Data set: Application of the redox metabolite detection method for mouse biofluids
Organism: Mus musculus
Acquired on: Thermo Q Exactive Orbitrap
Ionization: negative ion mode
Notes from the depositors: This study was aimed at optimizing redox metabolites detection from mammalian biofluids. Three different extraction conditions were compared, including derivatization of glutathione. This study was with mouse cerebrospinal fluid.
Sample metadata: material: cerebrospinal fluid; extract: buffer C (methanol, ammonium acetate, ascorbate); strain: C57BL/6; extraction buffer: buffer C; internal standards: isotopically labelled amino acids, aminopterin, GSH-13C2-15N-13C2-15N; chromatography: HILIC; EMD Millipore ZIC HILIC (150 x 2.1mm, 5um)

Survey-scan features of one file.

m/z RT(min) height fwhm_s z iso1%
123.009 7.14 2.2e4 6 - -
222.915 7.14 2.2e4 14 - -
236.174 7.14 1.9e4 9 - -
213.150 7.14 1.8e4 20 - -
276.932 7.14 1.7e4 8 - -
97.030 7.14 1.7e4 14 - -
192.973 7.17 4.2e4 54 - -
122.033 7.17 3.5e4 100 - -
134.047 7.17 2.5e4 21 - -
265.056 7.17 2.4e4 15 - -
137.105 7.17 2.2e4 35 - -
74.994 7.17 2.0e4 27 - -
112.040 7.17 1.7e4 17 - -
283.256 7.17 1.7e4 11 - -
198.954 7.19 4.6e4 50 - -
91.040 7.19 3.0e4 92 - -
166.023 7.19 2.5e4 53 - -
160.033 7.19 2.2e4 15 - -
136.033 7.19 2.1e4 14 - -
282.084 7.19 2.1e4 9 - -
100.012 7.19 1.7e4 15 - -
93.019 7.22 4.5e4 23 - -
121.041 7.22 2.0e4 21 - -
149.097 7.25 4.2e4 110 - -
258.945 7.25 2.8e4 11 - -
262.065 7.25 2.6e4 11 - -
201.113 7.25 2.2e4 20 - -
167.038 7.25 2.2e4 50 - -
184.968 7.25 2.0e4 11 - -
166.015 7.25 1.7e4 14 - -
159.066 7.27 3.1e4 98 - -
211.134 7.27 2.5e4 53 - -
165.997 7.27 2.5e4 33 - -
105.056 7.27 2.1e4 26 - -
168.013 7.27 2.1e4 18 - -
112.999 7.30 1.9e4 30 - -
210.034 7.30 1.7e4 36 - -
228.013 7.32 1.0e5 18 - -
279.036 7.32 2.9e4 18 - -
159.103 7.32 2.3e4 29 - -
